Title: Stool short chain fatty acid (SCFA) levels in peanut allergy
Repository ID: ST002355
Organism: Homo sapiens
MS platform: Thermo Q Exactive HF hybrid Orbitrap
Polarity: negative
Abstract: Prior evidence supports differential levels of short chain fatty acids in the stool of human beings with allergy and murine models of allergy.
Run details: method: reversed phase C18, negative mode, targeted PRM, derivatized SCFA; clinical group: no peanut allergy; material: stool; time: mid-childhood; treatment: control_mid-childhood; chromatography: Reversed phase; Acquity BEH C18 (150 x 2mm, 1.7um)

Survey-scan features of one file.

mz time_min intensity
353.203 5.37 4.2e3
352.077 5.37 5.9e3
155.045 5.37 5.4e3
248.891 5.37 5.4e3
359.148 5.37 6.9e3
160.915 5.37 5.1e3
250.916 5.37 3.9e3
238.083 5.38 1.3e4
218.970 5.38 4.4e3
268.113 5.38 2.2e4
350.184 5.38 1.0e4
161.045 5.38 5.6e3
288.953 5.38 5.6e3
254.906 5.38 5.0e3
215.926 5.38 4.9e3
168.923 5.38 4.4e3
340.886 5.38 4.0e3
249.030 5.39 5.4e3
255.922 5.39 5.2e3
163.039 5.39 5.2e3
213.022 5.39 3.9e3
382.106 5.40 2.3e4
379.088 5.40 2.0e4
235.990 5.40 1.1e4
174.996 5.40 7.5e3
181.016 5.40 6.3e3
354.896 5.40 5.7e3
187.873 5.40 5.2e3
289.890 5.40 5.0e3
201.077 5.40 3.8e3
275.994 5.40 5.4e3
296.891 5.40 4.7e3
363.876 5.40 4.6e3
395.962 5.40 4.4e3
204.937 5.40 4.1e3
225.062 5.40 5.1e3
213.918 5.40 4.5e3
166.907 5.40 4.3e3
347.943 5.40 3.9e3
311.852 5.40 3.8e3
255.822 5.41 4.7e3
402.899 5.41 4.5e3
162.838 5.41 4.3e3
489.872 5.41 4.1e3
226.070 5.42 5.2e3
341.906 5.42 4.9e3
492.806 5.42 4.6e3
216.909 5.42 4.0e3
438.874 5.42 3.8e3
160.982 5.42 3.8e3
377.858 5.43 5.1e3
462.879 5.43 4.5e3
231.871 5.43 4.0e3
307.875 5.43 3.8e3
319.888 5.43 5.4e3
323.909 5.44 4.8e3
244.888 5.44 4.6e3
356.888 5.45 3.8e3
227.038 5.45 8.4e3
211.097 5.45 6.2e3
334.881 5.45 6.1e3
303.932 5.45 4.4e3
333.839 5.45 4.3e3
433.837 5.46 4.0e3
327.860 5.46 3.8e3
249.919 5.46 4.5e3
398.887 5.46 4.4e3
158.014 5.46 3.9e3
240.903 5.47 4.9e3
256.921 5.47 4.6e3
416.847 5.47 4.5e3
210.950 5.47 3.9e3
207.919 5.47 6.2e3
207.012 5.48 7.2e3
261.893 5.48 5.8e3
228.994 5.48 5.0e3
360.043 5.49 1.2e4
235.990 5.49 1.1e4
174.996 5.49 8.1e3
182.921 5.49 6.4e3
249.031 5.49 5.5e3
354.026 5.49 5.0e3
324.954 5.49 4.9e3
316.888 5.49 4.7e3
255.882 5.49 3.9e3
322.956 5.49 2.2e4
368.990 5.49 1.8e4
374.907 5.49 1.4e4
262.042 5.49 1.2e4
321.966 5.49 7.4e3
181.016 5.49 6.3e3
348.860 5.49 5.0e3
152.046 5.49 4.6e3
210.962 5.49 4.4e3
316.875 5.49 4.3e3
218.970 5.49 4.3e3
198.113 5.49 4.0e3
194.937 5.49 3.9e3
157.872 5.50 1.2e4
322.045 5.50 8.1e3
339.058 5.50 6.0e3
174.915 5.50 5.7e3
155.931 5.50 5.5e3
154.946 5.50 4.3e3
438.874 5.50 4.2e3
159.964 5.50 4.0e3
225.065 5.50 1.3e4
436.978 5.50 8.4e3
263.890 5.50 4.8e3
268.907 5.50 4.2e3
166.014 5.50 6.0e3
230.900 5.50 4.9e3
226.900 5.50 4.7e3
160.915 5.50 4.7e3
373.906 5.50 4.0e3
198.885 5.50 3.9e3
180.084 5.51 7.3e3
340.065 5.51 5.8e3
322.035 5.51 4.8e3
341.906 5.51 4.7e3
156.987 5.51 3.8e3
179.034 5.51 6.2e3
333.018 5.51 4.6e3
218.963 5.51 4.4e3
245.103 5.51 3.8e3
366.172 5.52 1.2e4
283.930 5.52 5.7e3
376.904 5.52 4.4e3
240.126 5.52 4.3e3
198.113 5.52 4.2e3
324.943 5.52 3.9e3
235.863 5.52 1.0e4
294.986 5.52 5.7e3
218.970 5.52 5.4e3
204.937 5.52 4.5e3
248.892 5.52 4.5e3
321.912 5.52 4.1e3
180.923 5.53 1.3e4
450.125 5.53 5.7e3
186.888 5.53 5.0e3
287.913 5.53 4.5e3
189.030 5.53 3.9e3
323.909 5.53 3.9e3
218.015 5.54 1.0e4
208.973 5.54 4.9e3
279.938 5.54 4.8e3
265.928 5.54 4.4e3
300.919 5.54 3.8e3
278.019 5.54 5.8e3
181.917 5.54 4.9e3
389.892 5.54 4.6e3
231.863 5.54 4.1e3
295.032 5.54 4.1e3
387.115 5.54 3.7e3
196.946 5.55 1.6e4
181.038 5.55 1.5e4
174.997 5.55 7.4e3
157.872 5.55 1.0e4
189.921 5.55 8.1e3
392.952 5.55 7.0e3
204.966 5.55 4.2e3
235.990 5.55 1.1e4
183.913 5.55 5.1e3
318.875 5.55 4.9e3
187.873 5.55 4.9e3
159.085 5.55 4.2e3
160.841 5.55 3.9e3
199.097 5.56 4.6e3
306.121 5.56 9.3e3
207.919 5.56 6.3e3
324.964 5.56 5.5e3
489.872 5.56 4.7e3
258.039 5.56 4.5e3
327.860 5.56 4.3e3
243.037 5.57 2.5e4
280.928 5.57 6.4e3
244.888 5.57 4.3e3
354.898 5.57 4.1e3
179.998 5.57 1.0e4
277.940 5.57 6.4e3
235.862 5.58 1.1e4
182.045 5.58 9.5e3
166.926 5.58 6.9e3
154.014 5.58 4.1e3
176.817 5.58 1.1e4
154.932 5.58 5.4e3
249.031 5.58 5.3e3
179.034 5.58 4.0e3
255.882 5.58 3.9e3
343.894 5.59 4.8e3
238.083 5.59 8.0e3
180.084 5.59 8.0e3
166.907 5.59 3.9e3
378.190 5.59 5.4e3
210.962 5.59 4.3e3
342.032 5.60 8.4e3
436.878 5.60 5.8e3
235.991 5.60 9.9e3
388.038 5.60 8.8e3
366.056 5.60 6.7e3
